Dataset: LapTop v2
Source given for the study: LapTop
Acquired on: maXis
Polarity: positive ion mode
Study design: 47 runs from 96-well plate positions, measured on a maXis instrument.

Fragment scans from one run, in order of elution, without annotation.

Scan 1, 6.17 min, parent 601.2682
MEDIUM, 5-30%: [105.0348	133.0977	163.0696	199.1084	234.0795	319.2283	382.0979	480.1692	485.3234	599.3488	599.3718]
LARGE, 30-100%: [233.0783	381.0930	479.1660]

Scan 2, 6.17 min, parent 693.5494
MEDIUM, 5-30%: [109.0968	169.1135	175.1138	177.1207	185.0864	275.2021	293.2045	395.2913	491.3152	509.3081	651.3700	677.4418	691.4228]
LARGE, 30-100%: [184.0724]

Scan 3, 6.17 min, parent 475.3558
MEDIUM, 5-30%: [133.0998	153.1364	156.9719	159.1168	165.1478	175.1513	199.0900	199.1237	251.0899	353.2337	417.2542	419.3650	472.3027]
LARGE, 30-100%: [473.3406]

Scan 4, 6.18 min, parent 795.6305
LARGE, 30-100%: [107.0836	165.1273	177.1236	184.0740	261.1490	265.1446	307.1767	405.2559	423.2444	453.2624	537.3874	699.4542	793.4937	793.5772]

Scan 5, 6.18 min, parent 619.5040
MEDIUM, 5-30%: [105.0721	121.1003	173.0993	193.1241	209.1337	237.0984	245.1449	320.2350	321.2366	505.3041	616.4211]
LARGE, 30-100%: [319.2259	617.3700	617.4241]

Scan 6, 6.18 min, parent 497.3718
LARGE, 30-100%: [139.1213	147.1210	151.1096	175.1118	191.1078	247.2104	251.7647	265.0712	327.2946	328.2948	337.2727	371.2091	495.2991	495.3368]

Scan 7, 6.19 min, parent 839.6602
LARGE, 30-100%: [165.0852	171.1164	199.1507	227.1298	251.2411	255.1425	271.1697	314.1572	363.2336	427.2610	457.2873	498.3754	836.5209	837.5274]

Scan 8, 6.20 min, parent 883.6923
LARGE, 30-100%: [107.0853	125.0982	147.1128	231.1077	275.1695	297.1173	319.2195	341.2027	487.3427	503.2751	571.3423	879.5408	880.5596	881.5932]

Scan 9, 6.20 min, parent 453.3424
LARGE, 30-100%: [105.0680	119.0868	161.1365	205.1156	301.1550	325.2430	330.2035	331.1955	338.6802	343.0712	450.2931	451.3006	451.3087	451.3506]

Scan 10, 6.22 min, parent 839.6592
LARGE, 30-100%: [105.0681	109.0658	109.1021	185.0755	331.1860	370.1909	455.2318	581.3406	611.3220	625.3799	836.4422	836.5152	837.5068	837.5358]

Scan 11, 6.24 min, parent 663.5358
LARGE, 30-100%: [107.0848	109.1011	148.1178	184.0735	185.1296	209.1164	317.1708	319.1502	363.2046	365.1405	660.4000	661.3924	661.4242	661.4650]

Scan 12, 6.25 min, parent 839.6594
LARGE, 30-100%: [131.0492	184.0713	245.1335	305.1610	321.2260	367.1932	421.2608	427.1544	435.2871	511.3368	835.5428	837.1369	837.5296	837.5554]

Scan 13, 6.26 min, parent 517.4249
MEDIUM, 5-30%: [109.0658	146.1020	151.0773	159.0927	159.1155	187.1481	191.1024	225.1133	245.1380	331.2199	348.2207	436.3894	477.3009]
LARGE, 30-100%: [515.3683]

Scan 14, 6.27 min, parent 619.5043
LARGE, 30-100%: [133.1015	161.0956	168.1152	173.1275	190.1579	209.1610	321.2444	349.1828	431.2765	473.3167	577.3547	616.4048	617.3526	617.4126]

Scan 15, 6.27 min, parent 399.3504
LARGE, 30-100%: [95.0862	116.9840	121.0646	123.1323	144.1048	148.0826	163.1454	165.0866	173.1308	184.9213	285.1475	287.7157	311.2974	397.2953]

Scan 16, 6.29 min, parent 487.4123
LARGE, 30-100%: [128.0684	152.1194	159.1181	191.1080	217.1269	274.2404	346.1354	365.7776	429.3206	447.1728	470.2406	471.3016	476.1895	485.3415]

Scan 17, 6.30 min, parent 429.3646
LARGE, 30-100%: [107.0875	127.0777	139.0626	144.0498	163.0751	215.0308	223.1304	254.8979	281.1889	320.9251	324.3326	379.9142	427.2782	427.3270]

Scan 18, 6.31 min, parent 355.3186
LARGE, 30-100%: [95.0537	97.0082	104.0655	119.0859	122.0665	129.0716	137.0486	147.1036	165.0966	173.0077	182.1195	308.2148	314.1888	353.2682]

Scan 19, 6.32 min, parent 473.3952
LARGE, 30-100%: [121.0973	128.9880	159.1142	165.1332	173.0887	183.1100	206.1548	217.1253	235.1701	300.1860	301.1687	313.1851	433.1837	471.3427]

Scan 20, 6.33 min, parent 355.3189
LARGE, 30-100%: [97.0630	109.0968	131.0900	143.8755	155.1062	173.0835	174.9854	209.1348	237.1625	253.1167	277.0891	294.2210	312.0739	353.2660]

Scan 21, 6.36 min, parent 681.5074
MEDIUM, 5-30%: [125.0006	135.1159	181.0826	211.0909	237.1514	325.1983	351.2502	381.2334	435.3188	677.4709	678.4773	679.4430]
LARGE, 30-100%: [184.0743	493.3246]

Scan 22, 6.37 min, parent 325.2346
LARGE, 30-100%: [106.0754	148.0923	153.0652	167.0804	183.1706	189.0928	207.1098	226.1290	242.0973	269.1378	270.1435	315.1135	323.1881	323.2382]

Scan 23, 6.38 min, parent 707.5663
MEDIUM, 5-30%: [85.1222	109.1003	167.1010	187.1142	313.2782	325.2008	355.2826	391.2450	596.0932]
LARGE, 30-100%: [184.0728	392.2427	704.4698	705.4418	705.4772]

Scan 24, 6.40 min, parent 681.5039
MEDIUM, 5-30%: [121.1018	125.0959	187.1080	325.1938	351.2479	401.2715	495.3344	663.4268	677.4860]
LARGE, 30-100%: [184.0731	383.1821	493.3269	678.4811	679.4343]

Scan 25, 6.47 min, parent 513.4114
LARGE, 30-100%: [93.0675	105.0704	107.0849	121.0989	131.0830	145.1012	157.1006	163.1452	173.1340	249.1411	399.2842	511.3353	511.3695	511.3767]

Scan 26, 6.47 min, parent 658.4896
LARGE, 30-100%: [125.0960	153.0905	171.0984	193.1193	227.1450	237.1869	311.2559	317.1715	355.2805	576.4272	655.4077	655.4492	656.4446	656.4619]

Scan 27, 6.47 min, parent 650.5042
MEDIUM, 5-30%: [123.1192	125.0004	185.0703	215.1793	255.1398	318.1802	331.1841	361.2343	441.3302	565.3661	633.4166	647.4188	648.4298]
LARGE, 30-100%: [184.0733]

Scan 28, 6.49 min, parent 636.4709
MEDIUM, 5-30%: [163.1090	193.0860	249.1450	263.1627	453.3318]
LARGE, 30-100%: [147.1158	309.2280	317.1716	321.2410	339.2539	633.3279	633.4194	634.3344	634.4381]

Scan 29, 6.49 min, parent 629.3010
LARGE, 30-100%: [109.1013	146.1100	149.1389	161.0998	179.0789	317.1724	387.2134	409.1200	410.1264	419.3332	475.3486	507.1982	627.3765	627.3870]

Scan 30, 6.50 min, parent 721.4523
MEDIUM, 5-30%: [151.0302	181.1257	209.0933	347.2132	351.2116	563.3621	717.4767]
LARGE, 30-100%: [353.2307	601.4321	602.4291	718.4243	719.4390	719.4683	721.4439]

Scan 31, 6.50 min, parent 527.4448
LARGE, 30-100%: [107.0856	164.1250	171.1144	173.1328	187.1136	189.1646	205.1194	209.1267	247.1306	297.1809	387.2524	399.2934	413.2695	451.3182]

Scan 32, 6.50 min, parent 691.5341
LARGE, 30-100%: [125.0953	143.0843	145.0983	147.1195	165.0919	184.0754	193.1174	332.1838	360.2276	377.2294	447.2700	673.4240	688.4296	689.4512]

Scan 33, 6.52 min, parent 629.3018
MEDIUM, 5-30%: [147.1121	163.0755	260.2113	275.1635	283.2015	311.2491	333.2327	592.3856]
LARGE, 30-100%: [261.1090	287.0877	317.1724	409.1251	507.1968	627.3912]

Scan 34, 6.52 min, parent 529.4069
LARGE, 30-100%: [119.0840	121.1005	145.1042	157.1023	159.1177	187.1104	189.1646	190.1622	251.1731	309.2246	387.2530	451.3223	469.3286	527.3428]

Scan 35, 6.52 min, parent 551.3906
MEDIUM, 5-30%: [94.9045	306.2177	384.7941	548.6239]
LARGE, 30-100%: [119.0844	123.1167	135.0770	212.1276	223.0888	311.2568	389.2695	491.3251	548.3539	549.3733]

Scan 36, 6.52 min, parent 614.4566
LARGE, 30-100%: [175.1471	201.1643	249.1425	267.1575	339.2569	355.2755	365.1451	419.3329	437.3706	569.3665	611.3920	611.4471	612.3787	612.4297]

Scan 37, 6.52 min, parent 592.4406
MEDIUM, 5-30%: [145.0946	185.1354	267.1680	301.2101	311.2569	531.3848	537.3041	554.3572	575.3690	590.3345]
LARGE, 30-100%: [551.3339	552.3335	589.3961	590.3912]

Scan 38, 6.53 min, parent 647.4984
LARGE, 30-100%: [121.0634	157.1025	181.0825	184.0736	211.0942	215.0949	227.1435	361.2344	430.3039	489.3227	529.3440	645.4048	645.4197	647.5076]

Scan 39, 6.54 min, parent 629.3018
MEDIUM, 5-30%: [105.0714	147.1169	159.1178	262.1103	267.1591	317.1738	388.2491	410.1266	507.2027	508.1999	627.3970]
LARGE, 30-100%: [261.1096	287.0870	409.1261]

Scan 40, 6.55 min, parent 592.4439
MEDIUM, 5-30%: [311.2525	317.1693	319.1888]
LARGE, 30-100%: [95.0808	165.0919	185.0914	291.1557	551.3280	552.3330	553.3526	554.3444	575.3836	589.3947	590.3884]

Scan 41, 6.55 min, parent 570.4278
LARGE, 30-100%: [141.1314	155.1037	227.1223	243.1157	263.1932	319.2148	321.2373	331.2012	421.2683	527.3333	567.3629	567.4369	568.3147	568.3633]

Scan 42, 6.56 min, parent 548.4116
MEDIUM, 5-30%: [159.1151	185.1340	233.1499	249.1071	251.1328	261.1059	267.1537	273.1726	321.1902	321.2409	339.2773	435.2589]
LARGE, 30-100%: [545.3491	546.3537]

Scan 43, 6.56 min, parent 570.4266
MEDIUM, 5-30%: [151.0813	169.1223	217.0829	251.0838	261.1153	271.1143	283.1468	325.1962	462.3492	527.3292]
LARGE, 30-100%: [191.1794	385.2745	567.3703	568.3723]

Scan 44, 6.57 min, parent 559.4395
LARGE, 30-100%: [135.1003	141.1128	149.0934	159.0667	159.1169	167.1061	175.1110	274.1448	281.1460	451.2525	481.3629	526.8422	539.3317	557.3724]

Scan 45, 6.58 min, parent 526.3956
LARGE, 30-100%: [145.1031	189.1629	191.1773	209.1210	210.1171	249.1448	259.1672	261.1505	329.2068	387.2527	403.2363	506.3500	523.3629	524.3623]

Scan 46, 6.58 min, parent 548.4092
MEDIUM, 5-30%: [133.1010	137.0652	152.0484	159.1396	225.1105	249.1656	294.2627	297.1831	317.2083	319.2270	367.1635	499.1061]
LARGE, 30-100%: [545.3472	546.3448]

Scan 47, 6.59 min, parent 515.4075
MEDIUM, 5-30%: [175.1489	183.1115	209.1123	211.9862	233.1319	245.7684	277.1792	317.2210	376.2148	397.2653	421.2506	441.3979	497.3706]
LARGE, 30-100%: [513.3527]

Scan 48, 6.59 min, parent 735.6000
LARGE, 30-100%: [107.0857	125.0596	133.1016	147.1188	267.1260	293.2187	345.2040	417.2388	545.3458	547.3580	550.3391	732.4662	732.5227	733.4641]

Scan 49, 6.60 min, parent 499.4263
MEDIUM, 5-30%: [151.1132	160.1245	201.0903	203.1682	237.0926	245.1329	252.2765	377.2299	437.3458	482.3629]
LARGE, 30-100%: [171.1013	287.1429	497.2992	497.3633]

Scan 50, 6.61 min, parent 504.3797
LARGE, 30-100%: [133.0853	185.0943	193.1557	233.1155	235.1309	273.1757	295.2242	299.2576	347.2458	367.2657	501.3240	501.3566	502.3201	502.3610]

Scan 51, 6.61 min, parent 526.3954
LARGE, 30-100%: [192.1124	229.1420	291.1950	314.2771	317.2088	329.2057	363.2237	387.2517	403.2449	438.2729	469.3343	523.3057	523.3370	523.3660]

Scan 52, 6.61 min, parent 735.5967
MEDIUM, 5-30%: [207.0981	265.1415	283.1545	321.2388	351.2161	441.1915	732.4393	732.4749]
LARGE, 30-100%: [165.0890	227.1270	731.4791	733.4489	733.4697	733.4849]

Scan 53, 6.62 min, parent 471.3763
LARGE, 30-100%: [97.0651	105.0695	107.0874	125.0594	133.0692	147.1209	161.1424	179.1051	224.1654	238.1405	313.2591	370.2787	469.3183	469.3686]

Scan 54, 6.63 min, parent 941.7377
LARGE, 30-100%: [193.0863	217.1615	257.1792	291.1607	303.1975	347.2008	399.2942	401.2286	457.2979	502.2815	613.4224	615.3537	695.4342	939.5806]

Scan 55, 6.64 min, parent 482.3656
LARGE, 30-100%: [145.1017	151.1152	175.1476	237.0735	281.2253	325.2102	343.2328	407.1123	407.3195	439.3294	479.2946	479.3365	480.3091	480.3346]

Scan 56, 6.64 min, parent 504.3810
LARGE, 30-100%: [147.0884	153.0889	201.1488	223.9567	233.1135	245.1943	273.1842	274.1849	293.2092	460.3236	501.2825	501.3187	501.3599	502.3494]

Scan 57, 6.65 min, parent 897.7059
LARGE, 30-100%: [109.1023	121.0951	165.0920	179.0704	293.1737	311.1508	388.2578	475.3256	477.3144	485.2640	557.3400	893.6232	894.5668	895.5615]

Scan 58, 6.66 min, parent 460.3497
LARGE, 30-100%: [95.0808	159.1392	162.1358	191.0664	193.1279	207.1409	213.1123	293.1578	417.3757	440.3816	441.3232	457.2986	457.3362	458.2915]

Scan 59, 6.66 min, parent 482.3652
LARGE, 30-100%: [111.1230	123.0394	135.1255	163.1060	185.1185	189.1308	201.0926	227.0924	235.1365	235.1700	443.3143	451.2982	479.3412	480.3498]

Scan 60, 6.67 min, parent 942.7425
LARGE, 30-100%: [189.0907	227.1314	320.1830	349.1603	351.2160	384.7277	387.2123	444.3130	459.2622	603.3210	615.4277	725.5142	771.3696	939.5803]

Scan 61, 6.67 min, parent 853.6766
LARGE, 30-100%: [107.0865	119.0881	183.1098	187.1097	213.1146	243.1166	337.2104	431.2942	485.2813	541.3199	569.3358	849.5096	850.5548	851.5753]

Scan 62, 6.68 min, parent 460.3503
LARGE, 30-100%: [109.1000	157.0938	187.1505	213.1147	219.0618	234.1556	245.0762	245.2256	250.2522	332.2154	395.2754	441.3050	457.3446	458.3478]

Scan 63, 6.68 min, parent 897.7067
LARGE, 30-100%: [145.0994	161.0964	171.1081	173.1306	184.0771	319.2232	355.2747	423.1930	481.3513	493.3507	507.3708	877.5256	894.5621	895.5503]

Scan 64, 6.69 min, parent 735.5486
LARGE, 30-100%: [135.0792	151.1153	189.0935	203.1110	211.0941	335.1821	361.1989	417.2429	417.2903	419.2359	731.4401	731.4922	733.4478	733.4920]

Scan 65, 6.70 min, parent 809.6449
MEDIUM, 5-30%: [104.1029	107.0861	125.0012	145.0981	185.0788	185.1306	291.1586	479.3116	737.4702	806.4927	806.5101	807.4868	807.5302]
LARGE, 30-100%: [184.0735]

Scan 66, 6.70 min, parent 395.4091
MEDIUM, 5-30%: [119.0850	128.0618	129.0684	133.1004	146.1027	147.1172	160.1215]
LARGE, 30-100%: [105.0693	117.0717	131.0854	143.0847	145.1008	157.1004	159.1151]

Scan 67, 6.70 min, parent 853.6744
LARGE, 30-100%: [121.0995	173.1319	184.0712	231.1255	253.1547	293.2191	329.1698	335.1906	429.2466	531.3307	839.5673	849.5554	851.5031	851.5576]

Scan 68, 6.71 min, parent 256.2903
LARGE, 30-100%: [53.9472	105.1454	117.9818	128.9654	142.0828	151.9427	156.0861	156.1780	158.1049	161.0969	172.1705	182.1866	197.1307	214.2122]

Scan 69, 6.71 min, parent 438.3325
LARGE, 30-100%: [108.9972	125.0616	145.0467	169.1066	201.1603	203.0929	205.1567	213.0989	226.1286	265.1955	400.2647	417.2783	435.3073	436.3190]

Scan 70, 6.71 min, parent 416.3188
LARGE, 30-100%: [115.0796	120.0884	123.0439	123.0844	145.1042	183.1111	189.1636	233.1617	250.0730	295.0608	349.1975	365.3029	401.3415	413.3555]

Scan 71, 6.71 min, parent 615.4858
LARGE, 30-100%: [164.1067	201.1603	209.1299	219.0619	219.0913	271.2024	317.1745	317.2025	319.1526	319.1973	361.2314	427.3183	612.3873	613.4028]

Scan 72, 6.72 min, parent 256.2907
LARGE, 30-100%: [59.0428	93.0693	116.9689	124.9794	144.1620	153.0650	170.0726	171.0334	184.1271	193.0244	193.1005	202.0781	208.0379	229.1409]

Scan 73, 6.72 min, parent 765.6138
LARGE, 30-100%: [134.1081	149.0933	193.1309	214.1015	308.1138	367.2060	436.5262	453.2312	531.3727	677.4936	761.4733	761.5070	762.3802	763.4926]

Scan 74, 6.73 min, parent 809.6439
MEDIUM, 5-30%: [145.1019	185.0757	191.1449	197.1320	227.1265	249.1417	417.2135	513.3596	619.3652	805.5392	806.5739	807.5051]
LARGE, 30-100%: [184.0732	807.5587]

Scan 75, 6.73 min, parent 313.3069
MEDIUM, 5-30%: [94.8600	105.0354	105.0698	107.0472	117.0680	135.0431	145.9775	146.0736	149.9322	150.0690	184.1163	203.1067	311.1591]
LARGE, 30-100%: [161.0956]

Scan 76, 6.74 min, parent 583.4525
MEDIUM, 5-30%: [107.0866	167.1162	261.1174	263.1742	317.1724	343.2202	397.2193	417.8759	523.3286	580.3867]
LARGE, 30-100%: [123.1185	197.0731	581.3666	581.3745]

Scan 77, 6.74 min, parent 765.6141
LARGE, 30-100%: [95.0809	161.1348	165.0839	225.1728	255.2188	295.1224	507.3523	511.4059	703.4974	706.4888	761.4799	762.4678	762.5316	763.4962]

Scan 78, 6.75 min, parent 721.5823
MEDIUM, 5-30%: [107.0853	175.1118	193.1134	279.1155	393.2184	421.2586	471.2362	717.4078	717.4735	718.4697	718.4896]
LARGE, 30-100%: [419.2343	465.3331	719.4481]

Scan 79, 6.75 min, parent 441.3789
LARGE, 30-100%: [133.0997	143.0909	145.1005	155.0899	159.1268	161.0995	169.1247	209.1341	225.1687	267.1700	285.1888	365.3192	407.3336	425.3299]

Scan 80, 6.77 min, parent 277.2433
MEDIUM, 5-30%: [106.0691	107.0722	108.8644	120.0972	121.0292	140.0563	142.8256	149.0228	167.0878]
LARGE, 30-100%: [134.0622	150.0547	151.0621	152.0662	166.0875]

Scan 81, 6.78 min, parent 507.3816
LARGE, 30-100%: [109.0999	140.9874	149.1308	155.0890	163.1096	169.1106	171.1166	197.0497	205.0997	219.2149	269.2522	397.2587	505.3390	505.3843]

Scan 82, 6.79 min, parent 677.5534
MEDIUM, 5-30%: [109.0678	125.1028	149.0971	161.0995	186.1400	227.1258	350.2745	353.2598]
LARGE, 30-100%: [184.0744	345.2044	347.2517	349.2723	674.4326	675.4469]

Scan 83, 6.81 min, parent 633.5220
MEDIUM, 5-30%: [119.0846	157.1016	163.1123	233.1133	275.1696	284.1479	317.1714	334.1721	335.1817	345.1994	613.3993]
LARGE, 30-100%: [333.1657	353.2610	631.4169]

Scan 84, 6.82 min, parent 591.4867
MEDIUM, 5-30%: [317.1736	411.3612	412.3654]
LARGE, 30-100%: [589.4293]

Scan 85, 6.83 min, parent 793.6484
LARGE, 30-100%: [159.1180	184.0710	239.1359	345.2121	365.1285	431.3055	433.1519	433.2943	435.3165	449.2987	465.3241	790.4936	791.4802	791.5370]

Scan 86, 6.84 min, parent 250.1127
MEDIUM, 5-30%: [128.0499	151.0543	169.0671	179.0632	179.0851	195.0811	202.0615	205.0789]
LARGE, 30-100%: [176.0616	177.0688	178.0789	203.0724	204.0802	232.0769]

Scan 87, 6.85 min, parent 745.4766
MEDIUM, 5-30%: [107.0847	117.0678	155.1054	221.1137	272.0717	277.1801	385.1977	388.2849	402.2198	407.2575	741.4797	743.4827	745.4731]
LARGE, 30-100%: [384.1944]

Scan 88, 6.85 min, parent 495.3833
MEDIUM, 5-30%: [123.0461	135.1116	182.0766	183.1057	196.1129	208.1094	475.3343]
LARGE, 30-100%: [119.0822	186.1400	413.3246	414.3262	478.3435	493.3146	493.3267]

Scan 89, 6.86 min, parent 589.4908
MEDIUM, 5-30%: [107.0867	109.0991	133.1014	155.1089	165.0916	235.0117	253.1771	291.8148	475.3020	503.3137]
LARGE, 30-100%: [317.1720	411.3657	587.3394	587.3904]

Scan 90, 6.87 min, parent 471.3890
LARGE, 30-100%: [107.0839	131.0834	145.0948	147.0800	147.1176	157.0890	161.1331	163.1555	189.1682	191.1808	214.1803	271.1388	282.3074	469.3221]

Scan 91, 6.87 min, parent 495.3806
LARGE, 30-100%: [91.0678	135.1233	156.0713	173.0104	173.1394	195.1285	219.1768	246.2328	247.9896	283.1834	319.2319	356.3013	413.3314	493.3345]
